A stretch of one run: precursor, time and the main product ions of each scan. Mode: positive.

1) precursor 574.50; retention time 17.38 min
strong (>30%): 558.300 570.359 571.361
medium (5-30%): 104.108 184.075 499.224 525.244 552.346 556.279 559.305 560.300 562.335 568.339 569.342 572.363
weak (<5%): 313.277 496.342 500.224 509.255 516.311 526.243 533.264 534.288 535.286 550.635 553.256 553.361 554.311 555.250 561.316 563.338 564.345 564.442 565.321 566.333 567.343

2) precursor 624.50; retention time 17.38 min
strong (>30%): 608.311 610.187 616.180 617.180
medium (5-30%): 221.086 227.203 267.001 281.052 355.072 356.070 357.076 518.314 534.300 535.306 549.238 557.163 558.314 602.372 603.353 607.362 609.316 610.315 611.185 611.312 612.184 613.191 614.179 615.194 616.396 618.188
weak (<5%): 104.107 475.219 550.249 558.167 601.329 622.297

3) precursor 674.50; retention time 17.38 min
strong (>30%): 616.175 617.177
medium (5-30%): 184.073 221.083 227.201 304.301 341.020 355.076 429.089 430.096 431.091 534.294 535.299 557.163 608.318 610.136 611.152 614.196 615.179 618.184 647.299 653.342 653.427 654.137 655.143 657.346 659.100 663.254 663.437 665.396 667.412 668.251 669.238 670.387 672.148

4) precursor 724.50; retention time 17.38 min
strong (>30%): 184.072 703.571 704.568
medium (5-30%): 185.076 227.198 534.298 616.183 655.132 682.458 683.454 701.354 701.568 705.577 708.440 715.340
weak (<5%): 475.216 535.305 558.464 656.136 684.458 702.106 702.537 707.418 717.514 718.407 718.555 719.362 721.406

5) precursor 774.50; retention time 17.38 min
strong (>30%): 184.072 760.589 761.599
medium (5-30%): 534.298 616.178 751.471 753.484 756.401 756.562 757.359 757.552 758.223 758.560 759.235 759.586 760.223 762.422 762.582 763.436 763.547 764.008 764.416 768.508 768.587 769.582 772.460

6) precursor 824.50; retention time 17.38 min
strong (>30%): 184.073 534.290 806.562 807.569 810.587 818.354
medium (5-30%): 387.099 535.298 803.402 804.399 804.540 805.556 808.451 808.564 808.966 809.562 811.371 811.600 812.522 813.131 813.650 817.609 818.496 819.355 820.393 820.514 821.523 822.535

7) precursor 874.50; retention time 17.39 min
strong (>30%): 518.318 534.295 558.284
medium (5-30%): 415.323 455.323 462.304 470.569 535.293 542.308 542.521 584.320 616.174 617.167 644.478 650.511 655.475 660.430 664.417 666.463 682.393 736.369 808.405 811.476 846.971 850.488 851.552 857.376 859.363 860.395 862.939 863.354 863.424 866.480 867.525 872.002 872.532

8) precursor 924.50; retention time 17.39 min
strong (>30%): 518.320 534.290
medium (5-30%): 471.286 496.340 497.347 509.247 510.253 519.318 535.300 584.315 592.331 608.305 654.128 662.393 678.421 698.369 700.444 747.380 812.298 866.290 886.226 901.531 906.279 906.530 907.257 908.937 909.358 910.909 913.327 913.484 914.492 914.573 915.125 915.561 917.440 922.013

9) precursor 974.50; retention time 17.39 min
strong (>30%): 518.324 534.296
medium (5-30%): 112.894 472.573 475.220 496.342 519.322 530.229 535.299 536.297 544.314 558.294 616.166 692.378 696.359 828.265 842.223 887.117 904.185 914.173 920.196 952.626 955.542 957.360 958.608 959.455 959.541 963.495 964.137 964.307 965.558 966.576 967.969 968.092 968.534 971.434

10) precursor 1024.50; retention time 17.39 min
strong (>30%): 534.288 535.283 616.173 617.180 1005.536 1014.648 1016.773
medium (5-30%): 471.296 544.301 546.346 584.306 618.203 960.166 972.156 987.375 1001.657 1002.994 1003.384 1004.390 1005.133 1008.114 1010.573 1012.605 1013.750 1014.413 1014.980 1015.618 1016.621 1017.429 1017.669 1018.388 1019.574 1019.967 1020.553 1021.641 1022.697

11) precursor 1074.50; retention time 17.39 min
strong (>30%): 534.290 535.298 558.306 1059.550 1065.129 1066.529 1070.485 1071.450
medium (5-30%): 475.209 584.297 608.305 609.322 616.167 1051.356 1051.558 1052.575 1053.409 1054.550 1054.633 1057.648 1057.804 1060.479 1060.999 1062.181 1062.614 1064.541 1065.691 1067.508 1071.309 1071.626 1072.109

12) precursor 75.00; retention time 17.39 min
strong (>30%): 59.050
medium (5-30%): 53.004 55.055 60.052 61.030 69.046 73.050
weak (<5%): 53.039 54.004 56.050 58.030 58.062 60.081 65.039 70.065

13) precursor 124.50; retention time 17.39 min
strong (>30%): 58.066 59.050 118.087
medium (5-30%): 56.050 59.073 60.046 65.038 67.049 69.075 70.064 72.082 73.065 77.039 79.054 89.064 91.055 92.048 105.070 106.067 107.069 109.012 114.094 117.070 119.089 121.029 122.097
weak (<5%): 53.041 55.055 62.928 66.040 78.031 81.042 94.063 100.076 102.090 110.020

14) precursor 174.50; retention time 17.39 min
strong (>30%): 135.043 149.023 158.099 158.153
medium (5-30%): 57.067 59.047 65.038 73.064 77.038 91.053 93.059 102.090 105.069 107.050 107.082 112.894 118.080 121.025 121.100 133.065 135.098 135.113 143.080 155.101 156.086 157.089 159.093 161.094 162.106 163.042 163.075 163.120 166.121 170.094 171.099 172.102

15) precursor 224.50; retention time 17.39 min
strong (>30%): 149.022 165.055 205.159 222.113
medium (5-30%): 57.070 69.069 73.065 77.038 91.053 93.071 95.085 105.067 107.080 121.028 121.062 129.064 131.080 133.094 140.998 145.112 150.024 159.066 161.093 173.081 177.052 177.125 193.158 195.129 199.093 207.167 210.087 211.184 214.091 217.109 219.175 220.187

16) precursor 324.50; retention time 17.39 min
strong (>30%): 304.302 305.307
medium (5-30%): 91.055 212.238 306.307
weak (<5%): 58.066 112.896 213.243 295.230 302.306 312.325 317.115

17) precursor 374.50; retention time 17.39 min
strong (>30%): 85.029 105.070 121.064 145.102 149.022 159.117 296.297 367.245
medium (5-30%): 59.050 93.069 112.895 119.086 129.055 131.087 133.100 143.088 149.131 157.103 173.134 185.133 197.134 199.147 199.925 201.164 213.169 249.109 255.212 290.233 297.298 327.250 339.250 341.094 355.264 356.069 369.167 372.314

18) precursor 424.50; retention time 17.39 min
strong (>30%): 105.070 397.312 398.317 405.147 415.320
medium (5-30%): 121.065 133.101 145.101 147.119 159.117 161.132 173.134 177.128 185.121 199.149 213.166 249.185 355.265 379.298 399.327 403.215 406.150 407.139 408.146 416.323 417.324
weak (<5%): 106.072 175.145 201.163 231.179 255.213 297.301 356.266 380.310 408.314 409.175

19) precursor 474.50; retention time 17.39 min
strong (>30%): 184.073
medium (5-30%): 185.077 313.272 462.299 471.281
weak (<5%): 86.095 104.105 125.000 341.019 445.118 454.292 455.302 472.283

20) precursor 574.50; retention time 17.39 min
strong (>30%): 558.295 570.356 571.361
medium (5-30%): 104.106 184.073 499.218 525.236 552.341 559.297 560.296 561.307 562.331 568.339 569.328 572.361
weak (<5%): 313.268 509.251 510.256 511.232 514.234 516.322 523.217 526.239 533.266 534.291 553.244 553.346 554.211 555.231 564.331 567.314 569.189

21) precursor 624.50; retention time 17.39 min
strong (>30%): 355.069 608.316 609.323 610.188 611.188 616.182 617.180
medium (5-30%): 221.089 267.002 339.283 356.070 357.070 534.300 549.243 557.161 612.192 613.186 614.186 615.191 616.380 618.186 622.348
weak (<5%): 104.108 227.202 281.055 517.318 544.331 601.404 602.365 606.340 608.231 610.301 610.339 616.313 620.275 620.417

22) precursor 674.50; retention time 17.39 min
strong (>30%): 616.177 617.183
medium (5-30%): 184.073 221.084 227.201 304.304 341.016 343.023 355.074 429.089 430.090 534.295 535.312 610.146 614.189 618.187 638.159 651.339 651.376 653.414 654.131 655.135 655.357 657.286 657.452 658.420 660.390 662.286 663.279 663.461 664.158 666.410 670.278 672.143

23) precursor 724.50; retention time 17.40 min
strong (>30%): 184.073 703.569 704.575
medium (5-30%): 304.296 534.292 543.479 582.287 655.136 682.456 701.371 702.416 705.586 707.424 708.422 709.415 711.450 719.465 719.971
weak (<5%): 185.075 227.200 475.223 536.295 608.244 666.470 703.401 705.485 706.596 707.283 715.320 717.573 720.361 721.381 721.424

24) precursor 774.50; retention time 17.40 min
strong (>30%): 184.073 534.297 756.552 758.568 760.584 761.602
medium (5-30%): 227.203 281.053 503.107 518.332 584.286 585.332 735.470 739.474 740.486 754.495 755.353 755.460 756.438 756.852 757.567 758.220 759.227 759.388 759.589 760.231 761.226 762.492 762.593 763.514 768.594 769.347 769.594

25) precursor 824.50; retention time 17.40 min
strong (>30%): 184.075 806.574 807.568 818.363
medium (5-30%): 355.075 534.296 616.174 765.489 783.326 800.555 803.459 804.541 805.452 808.323 808.587 809.597 810.468 810.607 811.607 812.475 812.626 816.453 817.566 819.367 819.553 820.389 820.530 822.430 822.547

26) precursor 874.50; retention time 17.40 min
strong (>30%): 518.319 534.299 535.303 616.185 850.568 863.476 871.494 874.491
medium (5-30%): 415.318 455.314 530.223 600.482 604.128 612.508 617.184 618.457 643.145 678.402 740.139 850.836 851.561 852.501 853.472 853.895 854.518 855.398 855.629 857.441 857.613 864.477 866.486 867.426 869.453 870.543 870.937 872.519

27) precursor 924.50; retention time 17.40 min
strong (>30%): 493.261 509.241 518.320 534.294 616.175 750.329 810.290 903.021 905.491 907.429 915.552 921.994
medium (5-30%): 471.294 494.272 519.334 655.170 662.424 692.389 782.249 794.336 824.283 826.267 864.937 872.257 902.461 904.188 907.927 909.267 912.649 915.203 915.318 915.997 916.391 920.482 921.470 922.471

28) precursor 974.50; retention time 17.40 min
strong (>30%): 518.317 534.289
medium (5-30%): 459.254 519.324 520.339 528.340 535.298 536.294 542.310 542.511 544.324 558.286 568.337 582.281 584.324 690.364 696.400 741.526 752.325 824.266 898.221 920.187 922.167 950.945 951.630 953.539 958.146 958.314 960.111 962.093 963.548 964.401 965.471 966.326 966.506 972.623

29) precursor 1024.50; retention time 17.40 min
strong (>30%): 534.295 535.295 616.175 617.186 1003.596 1008.867 1020.865
medium (5-30%): 112.894 114.892 518.323 536.286 544.317 568.358 584.319 608.299 710.360 893.918 944.202 985.396 1001.555 1002.369 1002.561 1002.974 1003.410 1004.561 1006.576 1007.898 1009.441 1009.850 1010.563 1012.068 1015.688 1018.582 1019.664 1020.297 1020.559

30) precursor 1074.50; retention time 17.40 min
strong (>30%): 534.295 616.162 1051.467 1054.340 1056.019 1056.396 1056.570 1061.625 1062.569 1062.730 1063.685 1070.467 1071.518
medium (5-30%): 518.317 544.323 558.290 608.312 619.173 886.235 974.126 1053.086 1053.637 1055.794 1056.191 1058.503 1059.427 1059.588 1065.268 1068.677 1068.757 1069.744 1072.609 1072.769 1074.502

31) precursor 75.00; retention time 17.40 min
strong (>30%): 59.049
medium (5-30%): 53.002 53.037 55.054 56.050 60.050 60.082 61.028 65.041 69.045 70.064
weak (<5%): 51.021 58.027 67.052 73.059

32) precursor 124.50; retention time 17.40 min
strong (>30%): 58.066 118.087
medium (5-30%): 55.055 59.050 59.073 64.927 65.040 73.066 77.039 86.062 91.056 93.058 103.048 107.071 108.081 109.014 114.092 119.090 121.032 122.096
weak (<5%): 66.048 67.054 69.037 69.072 70.066 72.082 79.054 80.050 92.060 96.079 100.074 106.064 115.053 115.098 118.045 121.099

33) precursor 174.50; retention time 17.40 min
strong (>30%): 135.042 149.022 158.151
medium (5-30%): 57.068 58.063 59.048 65.035 72.045 73.064 77.037 79.053 91.052 92.045 95.084 102.087 105.069 107.048 112.897 115.053 118.085 121.026 125.064 131.088 133.062 135.096 143.116 151.111 152.058 153.128 156.081 157.097 162.113 163.118 167.084 170.095 171.148

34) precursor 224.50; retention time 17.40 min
strong (>30%): 149.022 205.158
medium (5-30%): 57.069 73.064 77.038 79.054 89.058 91.052 93.069 109.100 115.053 117.071 118.072 121.063 123.118 129.069 135.116 145.099 146.091 149.130 150.025 155.075 159.067 165.052 173.081 175.147 177.054 177.127 206.193 207.174 208.133 214.252 217.107 219.178 220.183 222.108

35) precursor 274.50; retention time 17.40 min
strong (>30%): 149.022
medium (5-30%): 150.026 205.085 256.298
weak (<5%): 57.069 121.028 201.047 233.185 251.195 255.238 256.186 257.298 270.271 270.312

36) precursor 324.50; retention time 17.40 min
strong (>30%): 304.302 305.306
medium (5-30%): 91.054 212.238
weak (<5%): 58.065 112.895 199.172 213.240 239.239 302.306 306.308 312.329 314.344 317.121

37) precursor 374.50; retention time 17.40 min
strong (>30%): 85.029 105.070 121.064 129.054 145.102 149.022 159.116 173.132 249.113 296.291 367.244 369.168
medium (5-30%): 112.898 119.086 131.084 133.098 157.102 161.132 167.034 171.114 199.148 213.166 249.180 255.207 297.298 321.244 341.095 355.070 355.263 363.290 365.157 365.282 367.179 370.175 371.317 372.314

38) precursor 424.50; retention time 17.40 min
strong (>30%): 105.070 397.310 398.312 405.145 415.320
medium (5-30%): 121.065 145.100 159.116 161.132 173.134 179.107 185.119 213.163 355.261 379.298 399.315 403.204 406.149 407.137 408.143 416.321
weak (<5%): 106.072 131.085 133.098 147.080 147.117 157.101 160.118 199.148 237.187 241.195 255.209 356.268 361.293 417.317 421.335

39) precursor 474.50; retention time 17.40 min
strong (>30%): 184.072
medium (5-30%): 185.075 313.273 454.290 462.294
weak (<5%): 104.106 124.999 341.017 445.118 455.298 463.308 471.284

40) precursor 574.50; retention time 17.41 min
strong (>30%): 558.299 570.358 571.361
medium (5-30%): 104.106 184.073 496.334 509.251 525.241 552.346 553.349 555.231 559.303 560.301 568.337 569.330 572.361
weak (<5%): 227.200 499.219 500.228 501.239 510.247 516.309 517.306 526.245 533.270 534.278 550.320 554.280 554.359 562.246 562.313 562.348 563.323 564.326 566.311 571.293

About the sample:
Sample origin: Homo sapiens
Instrument: TripleTOF 5600+
Study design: Serum metabolomics of patients with non-alcoholic steatohepatitis (NASH) and patients with hepatocellular carcinoma arising on a NASH background (NASH-HCC). The study looks for metabolites and pathways that separate the two groups.
Run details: clinical group: NASH without carcinoma; method: SWATH positive mode; material: serum
Project: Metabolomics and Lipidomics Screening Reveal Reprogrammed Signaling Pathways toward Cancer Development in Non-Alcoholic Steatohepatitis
